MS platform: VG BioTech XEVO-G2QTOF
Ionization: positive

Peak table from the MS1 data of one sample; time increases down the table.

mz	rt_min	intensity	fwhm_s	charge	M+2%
231.098	11.43	3.1e2	2	-	-
429.245	11.43	4.7e2	1	-	-
415.282	11.43	5.0e2	2	-	-
371.257	11.43	3.3e2	1	-	-
233.079	11.44	4.9e2	5	-	-
217.104	11.44	4.1e2	1	-	-
139.914	11.44	3.1e2	1	-	-
182.190	11.44	4.3e2	5	-	-
289.147	11.44	3.8e2	2	-	-
146.983	11.44	3.7e2	1	-	-
130.157	11.44	2.9e2	1	-	-
102.127	11.44	3.2e2	0	-	-
679.431	11.44	4.0e2	1	-	-
391.283	11.44	3.0e2	2	-	-
171.150	11.44	2.8e2	0	-	-
547.361	11.45	4.6e2	1	-	-
174.124	11.45	4.4e2	1	-	-
289.136	11.45	3.9e2	0	-	-
424.305	11.45	2.7e2	2	-	-
217.101	11.45	3.9e2	1	-	-
339.345	11.45	3.2e2	1	-	-
479.269	11.45	2.7e2	1	-	-
599.410	11.45	4.0e2	1	-	-
171.147	11.45	5.5e2	1	-	-
233.076	11.45	5.6e2	1	-	-
215.125	11.46	6.4e2	1	-	-
174.128	11.46	5.9e2	2	-	-
371.256	11.46	4.5e2	1	-	-
234.021	11.46	4.4e2	1	-	-
231.099	11.46	4.1e2	3	-	-
115.087	11.46	3.0e2	1	-	-
415.277	11.46	3.6e2	1	-	-
139.914	11.47	4.4e2	1	-	-
249.205	11.47	3.6e2	1	-	-
429.238	11.47	6.2e2	2	-	-
339.344	11.47	2.6e2	2	-	-
112.086	11.47	5.0e2	5	-	-
215.128	11.47	4.7e2	2	-	-
547.357	11.47	3.4e2	1	-	-
122.924	11.47	2.9e2	1	-	-
217.102	11.48	5.0e2	1	-	-
217.106	11.48	4.1e2	1	-	-
233.080	11.48	5.4e2	2	-	-
171.146	11.49	3.5e2	1	-	-
187.126	11.49	2.9e2	1	-	-
112.087	11.49	5.8e2	1	-	-
139.913	11.49	2.8e2	2	-	-
229.139	11.49	5.2e2	2	-	-
231.102	11.49	4.3e2	1	-	-
547.367	11.50	4.3e2	1	-	-
170.098	11.50	3.2e2	1	-	-
234.016	11.50	2.8e2	2	-	-
547.358	11.50	3.1e2	2	-	-
104.107	11.50	5.9e2	1	-	-
423.307	11.50	3.7e2	1	-	-
422.315	11.51	5.4e2	1	-	-
170.093	11.51	2.7e2	1	-	-
371.256	11.51	2.6e2	1	-	-
233.081	11.51	4.4e2	1	-	-
182.190	11.51	3.6e2	1	-	-
231.101	11.51	5.7e2	1	-	-
229.144	11.51	4.5e2	0	-	-
338.336	11.51	4.1e2	1	-	-
621.274	11.52	3.1e2	1	-	-
354.282	11.52	2.9e2	1	-	-
648.253	11.52	3.4e2	0	-	-
677.222	11.52	2.6e2	1	1	-
102.127	11.52	3.3e2	1	-	-
656.277	11.52	6.4e2	2	-	-
652.263	11.52	2.8e2	1	-	-
689.236	11.53	3.2e2	2	-	-
249.207	11.53	3.1e2	1	-	-
274.139	11.53	2.9e2	1	-	-
648.259	11.53	2.8e2	1	-	-
273.170	11.53	5.5e2	1	-	-
693.237	11.53	4.1e2	1	-	-
638.277	11.53	3.2e2	1	-	-
622.275	11.53	6.1e2	2	-	-
422.295	11.53	5.0e2	1	-	-
652.282	11.53	6.4e2	1	1	-
623.294	11.53	5.8e2	1	1	-
630.278	11.53	4.5e2	2	-	-
629.254	11.53	3.6e2	1	-	-
130.158	11.54	3.0e2	1	-	-
605.274	11.54	2.9e2	1	-	-
640.284	11.54	4.6e2	1	-	-
693.226	11.54	4.3e2	2	-	-
1254.536	11.54	3.8e2	1	-	-
217.103	11.54	3.3e2	1	-	-
677.242	11.54	2.9e2	1	-	-
171.149	11.54	5.0e2	4	-	-
621.276	11.54	4.0e2	2	-	-
229.140	11.54	3.9e2	1	-	-
233.083	11.54	3.3e2	1	-	-
503.335	11.54	2.8e2	2	-	-
610.300	11.55	3.3e2	1	-	-
429.232	11.55	3.1e2	1	-	-
196.061	11.55	2.6e2	1	-	-
234.018	11.55	3.2e2	0	-	-
368.300	11.55	3.0e2	1	-	-
229.142	11.55	4.4e2	1	-	-
422.298	11.56	3.6e2	3	-	-
647.274	11.56	2.8e2	1	-	-
331.154	11.56	2.7e2	1	-	-
629.279	11.56	3.7e2	1	-	-
273.167	11.56	5.7e2	3	-	-
375.205	11.56	3.7e2	0	-	-
429.237	11.57	3.4e2	1	-	-
279.096	11.57	5.4e2	1	-	-
233.080	11.57	6.2e2	3	-	-
170.092	11.57	3.1e2	1	-	-
371.252	11.57	2.7e2	1	-	-
606.292	11.58	5.2e2	2	-	-
422.313	11.58	2.7e2	0	1	-
257.140	11.58	2.7e2	1	-	-
245.118	11.58	5.3e2	1	-	-
217.104	11.58	4.3e2	1	-	-
415.277	11.58	3.0e2	1	-	-
371.255	11.58	2.8e2	1	-	-
251.182	11.58	2.6e2	1	-	-
289.141	11.59	5.9e2	2	-	-
429.244	11.59	4.5e2	1	-	-
606.279	11.59	4.4e2	1	-	-
122.925	11.59	3.3e2	1	-	-
217.108	11.59	3.3e2	1	-	-
229.142	11.59	5.1e2	3	-	-
422.305	11.59	4.2e2	1	-	-
459.305	11.59	3.7e2	1	-	-
449.191	11.59	2.9e2	2	1	-
338.348	11.60	2.8e2	1	-	-
170.096	11.60	5.3e2	1	-	-
249.208	11.60	3.4e2	1	-	-
368.297	11.60	3.3e2	2	-	-
433.224	11.60	2.7e2	1	-	-
245.117	11.60	5.8e2	1	-	-
646.240	11.60	3.5e2	1	-	-
207.161	11.60	3.5e2	0	-	-
112.087	11.61	4.8e2	1	-	-
215.130	11.61	4.8e2	2	-	-
130.159	11.61	3.2e2	1	-	-
187.126	11.61	3.0e2	1	-	-
442.289	11.61	2.7e2	1	-	-
249.205	11.61	3.4e2	1	-	-
139.914	11.61	4.4e2	1	-	-
503.339	11.61	3.5e2	1	-	-
645.258	11.62	4.1e2	1	-	-
189.051	11.62	2.8e2	3	-	-
229.141	11.62	5.6e2	2	-	-
231.100	11.62	4.4e2	2	-	-
645.238	11.62	2.9e2	3	-	-
287.167	11.63	6.3e2	1	1	-
103.956	11.63	2.9e2	1	-	-
182.191	11.63	4.1e2	4	-	-
231.102	11.64	4.4e2	1	-	-
234.018	11.64	5.5e2	3	-	-
122.924	11.64	3.6e2	3	-	-
130.159	11.65	3.3e2	1	-	-
170.096	11.65	5.6e2	1	-	-
368.301	11.65	3.5e2	2	-	-
459.305	11.65	2.9e2	1	-	-
375.216	11.65	6.4e2	4	-	-
229.144	11.65	5.8e2	1	-	-
215.126	11.65	5.6e2	7	-	-
217.108	11.66	3.6e2	1	-	-
196.063	11.66	3.4e2	2	-	-
645.252	11.66	3.1e2	2	-	-
217.103	11.66	3.2e2	1	-	-
608.288	11.67	4.0e2	2	-	-
171.149	11.67	5.0e2	5	-	-
104.107	11.67	2.7e2	1	-	-
115.089	11.67	2.8e2	1	-	-
289.142	11.68	4.0e2	1	-	-
158.096	11.68	3.8e2	1	-	-
338.342	11.68	2.8e2	0	-	-
432.248	11.68	4.0e2	1	-	-
804.546	11.69	3.9e2	1	-	-
261.149	11.69	3.2e2	2	-	-
422.326	11.69	6.4e2	2	-	-
182.189	11.69	3.0e2	1	-	-
289.146	11.69	3.9e2	1	-	-
150.025	11.69	2.8e2	1	-	-
375.211	11.70	6.3e2	1	-	-
273.170	11.70	6.1e2	3	-	-
130.159	11.70	3.0e2	1	-	-
139.915	11.70	3.8e2	3	-	-
231.099	11.70	2.6e2	1	-	-
234.020	11.70	6.2e2	3	-	-
217.106	11.71	3.9e2	2	-	-
112.084	11.71	3.0e2	1	-	-
432.239	11.71	3.3e2	1	-	-
182.191	11.71	4.9e2	3	-	-
215.129	11.72	3.4e2	1	-	-
245.116	11.72	6.2e2	1	-	-
158.096	11.72	3.0e2	1	-	-
215.122	11.72	3.2e2	1	-	-
503.336	11.72	3.0e2	1	-	-
271.971	11.72	2.6e2	0	-	-
607.284	11.72	3.1e2	1	-	-
411.273	11.73	5.9e2	2	-	-
422.323	11.73	4.4e2	1	-	-
139.913	11.73	2.8e2	1	-	-
171.151	11.73	3.1e2	1	-	-
414.267	11.73	3.1e2	2	-	-
167.031	11.73	3.3e2	1	-	-
273.167	11.74	6.0e2	1	-	-
372.320	11.74	4.7e2	2	-	-
171.147	11.74	4.7e2	1	-	-
402.358	11.74	4.3e2	3	-	-
607.297	11.74	3.5e2	2	-	-
271.977	11.74	3.2e2	0	-	-
229.143	11.74	4.3e2	3	-	-
289.141	11.74	4.1e2	4	-	-
129.054	11.74	3.5e2	1	-	-
231.099	11.74	3.3e2	3	-	-
354.285	11.75	2.9e2	1	-	-
359.239	11.75	2.6e2	1	-	-
338.344	11.75	3.0e2	1	-	-
174.129	11.76	5.4e2	3	-	-
182.193	11.76	4.1e2	2	-	-
196.065	11.76	4.0e2	6	-	-
231.102	11.76	3.1e2	1	-	-
234.017	11.76	4.7e2	1	-	-
233.079	11.76	4.5e2	1	-	-
431.236	11.76	3.4e2	2	-	-
130.159	11.76	3.0e2	1	-	-
251.187	11.76	2.8e2	1	-	-
139.917	11.76	2.6e2	2	-	-
174.126	11.77	3.8e2	1	-	-
249.205	11.77	3.9e2	1	-	-
229.138	11.78	4.6e2	1	-	-
102.127	11.78	3.7e2	2	-	-
187.128	11.78	2.9e2	2	-	-
233.078	11.78	4.4e2	1	-	-
234.012	11.78	3.3e2	1	-	-
233.083	11.78	4.1e2	1	-	-
170.100	11.79	2.9e2	1	-	-
765.518	11.79	4.0e2	2	-	-
786.477	11.79	3.6e2	1	-	-
422.311	11.79	2.7e2	1	-	-
158.097	11.80	3.4e2	4	-	-
271.980	11.80	2.6e2	1	-	-
233.078	11.80	5.2e2	1	-	-
249.208	11.80	5.0e2	2	-	-
139.917	11.80	3.3e2	1	-	-
393.290	11.81	3.9e2	2	-	-
354.281	11.81	3.1e2	1	-	-
182.192	11.81	4.7e2	5	-	-
104.107	11.81	4.4e2	1	-	-
196.067	11.81	4.4e2	1	-	-
102.127	11.81	3.4e2	2	-	-
368.301	11.81	4.0e2	4	-	-
187.129	11.81	3.2e2	2	-	-
359.234	11.81	2.9e2	1	-	-
217.103	11.82	3.7e2	1	-	-
174.126	11.82	4.7e2	1	-	-
231.099	11.82	4.1e2	3	-	-
207.159	11.82	3.4e2	2	-	-
130.158	11.82	2.7e2	2	-	-
130.161	11.83	2.7e2	1	-	-
174.129	11.83	5.1e2	2	-	-
229.143	11.83	6.3e2	3	-	-
171.150	11.83	4.6e2	3	-	-
262.180	11.83	2.8e2	1	-	-
234.019	11.83	5.4e2	2	-	-
231.103	11.83	3.2e2	2	-	-
122.924	11.84	2.9e2	1	-	-
280.252	11.84	2.8e2	1	-	-
215.126	11.84	5.9e2	1	-	-
271.979	11.84	3.8e2	1	-	-
289.142	11.84	4.0e2	2	-	-
503.337	11.84	3.2e2	2	1	-
112.087	11.84	5.1e2	1	-	-
174.123	11.85	2.7e2	1	-	-
187.126	11.85	3.2e2	0	-	-
234.021	11.85	5.9e2	2	-	-
139.914	11.86	2.8e2	3	-	-
103.956	11.86	2.6e2	1	-	-
391.288	11.86	4.1e2	2	-	-
249.206	11.87	4.5e2	3	-	-
217.108	11.87	4.5e2	1	-	-
635.416	11.87	2.6e2	2	-	-
174.128	11.87	5.7e2	4	-	-
368.299	11.87	3.1e2	4	-	-
338.344	11.87	2.7e2	2	-	-
170.095	11.88	3.6e2	1	-	-
102.128	11.88	3.4e2	1	-	-
187.128	11.88	2.7e2	1	-	-
327.189	11.88	2.7e2	1	-	-
273.163	11.88	5.8e2	1	-	-
607.292	11.88	2.8e2	1	-	-
391.284	11.88	3.0e2	1	1	-
234.023	11.88	6.0e2	1	-	-
429.254	11.89	3.1e2	1	-	-
196.065	11.89	4.7e2	2	-	-
196.061	11.90	4.2e2	0	-	-
170.099	11.90	4.5e2	2	-	-
102.128	11.90	3.7e2	1	-	-
338.344	11.90	2.9e2	1	-	-
280.252	11.90	2.7e2	1	-	-
130.159	11.90	3.5e2	4	-	-
115.086	11.90	2.7e2	2	-	-
182.191	11.91	4.7e2	3	-	-
459.306	11.91	2.9e2	1	-	-
249.205	11.91	3.8e2	2	-	-
234.013	11.91	2.7e2	1	-	-
271.978	11.92	3.2e2	1	-	-
207.159	11.92	3.4e2	1	-	-
233.079	11.92	5.7e2	10	-	-
429.239	11.92	5.2e2	2	-	-
231.099	11.92	4.0e2	6	-	-
217.107	11.92	3.2e2	3	-	-
415.284	11.92	3.1e2	3	-	-
229.139	11.93	4.4e2	1	-	-
158.096	11.93	3.6e2	1	-	-
391.280	11.93	2.9e2	1	-	-
170.094	11.93	3.2e2	2	-	-
234.023	11.93	4.4e2	2	-	-
289.142	11.93	4.0e2	3	-	-
338.341	11.94	3.8e2	2	-	-
149.022	11.94	2.6e2	1	-	-
229.142	11.94	3.8e2	1	-	-
422.301	11.94	2.7e2	1	-	-
249.206	11.95	2.8e2	1	1	-
429.243	11.95	4.9e2	2	-	-
368.299	11.95	3.6e2	1	-	-
245.117	11.95	6.1e2	2	-	-
149.025	11.96	2.7e2	1	-	-
354.285	11.96	3.4e2	1	-	-
173.078	11.96	3.5e2	2	-	-
196.059	11.96	3.5e2	1	-	-
146.980	11.96	5.8e2	4	-	-
273.164	11.96	4.2e2	1	-	-
429.241	11.96	4.5e2	1	-	-
354.283	11.96	2.8e2	1	-	-
273.173	11.97	5.4e2	1	-	-
217.105	11.97	5.0e2	3	-	-
457.281	11.97	4.5e2	3	-	-
249.204	11.97	3.1e2	1	-	-
112.086	11.97	3.2e2	1	-	-
419.317	11.97	4.9e2	5	1	-
368.295	11.97	3.0e2	2	-	-
130.159	11.97	3.5e2	1	-	-
271.976	11.97	3.4e2	1	-	-
229.141	11.97	6.2e2	3	-	-
171.150	11.98	5.2e2	2	-	-
149.025	11.98	3.0e2	1	-	-
251.187	11.98	2.7e2	3	-	-
249.207	11.98	3.7e2	1	-	-
419.310	11.98	3.8e2	1	-	-
234.019	11.99	5.5e2	7	-	-
429.249	11.99	2.9e2	1	-	-
422.309	11.99	2.8e2	1	-	-
158.095	11.99	3.2e2	0	-	-
249.212	11.99	2.8e2	1	-	-
170.096	11.99	4.6e2	6	-	-
457.265	11.99	4.3e2	1	-	-
429.241	12.00	5.3e2	1	-	-
289.140	12.00	3.8e2	3	-	-
232.014	12.00	2.9e2	2	-	-
249.203	12.00	3.0e2	1	-	-
196.063	12.01	4.5e2	2	-	-
327.193	12.01	3.9e2	1	-	-
249.207	12.01	3.5e2	2	-	-
355.278	12.01	2.6e2	1	-	-
441.302	12.01	2.6e2	1	-	-
391.282	12.01	3.2e2	1	-	-
174.127	12.01	5.4e2	4	-	-
359.235	12.01	3.4e2	1	-	-
289.144	12.02	5.8e2	2	-	-
419.313	12.02	5.3e2	2	-	-
457.269	12.02	6.3e2	3	-	-
171.146	12.03	3.9e2	1	-	-
139.914	12.03	3.1e2	2	-	-
196.059	12.03	3.2e2	1	-	-
104.106	12.04	3.3e2	2	-	-
233.082	12.04	5.2e2	2	-	-
273.172	12.04	5.2e2	1	-	-
375.210	12.04	4.8e2	1	-	-
182.187	12.04	4.7e2	2	-	-
287.154	12.05	3.6e2	1	-	-
371.257	12.05	2.6e2	1	-	-
262.181	12.05	3.0e2	2	-	-
234.017	12.05	5.7e2	1	-	-
217.103	12.05	4.3e2	2	-	-
251.185	12.05	4.0e2	1	-	-
422.298	12.05	3.1e2	1	-	-
182.191	12.06	4.7e2	5	-	-
457.280	12.06	4.4e2	3	-	-
102.128	12.06	3.7e2	1	-	-
173.078	12.06	3.3e2	1	-	-
266.151	12.06	5.1e2	1	-	-
171.151	12.06	3.8e2	1	-	-
250.178	12.06	3.5e2	1	-	-
359.244	12.06	2.8e2	1	-	-
287.159	12.06	5.4e2	1	-	-
149.022	12.06	2.6e2	1	-	-
368.301	12.06	5.0e2	1	-	-
233.080	12.06	4.7e2	1	-	-
289.141	12.06	4.3e2	1	-	-
228.198	12.06	3.6e2	1	-	-
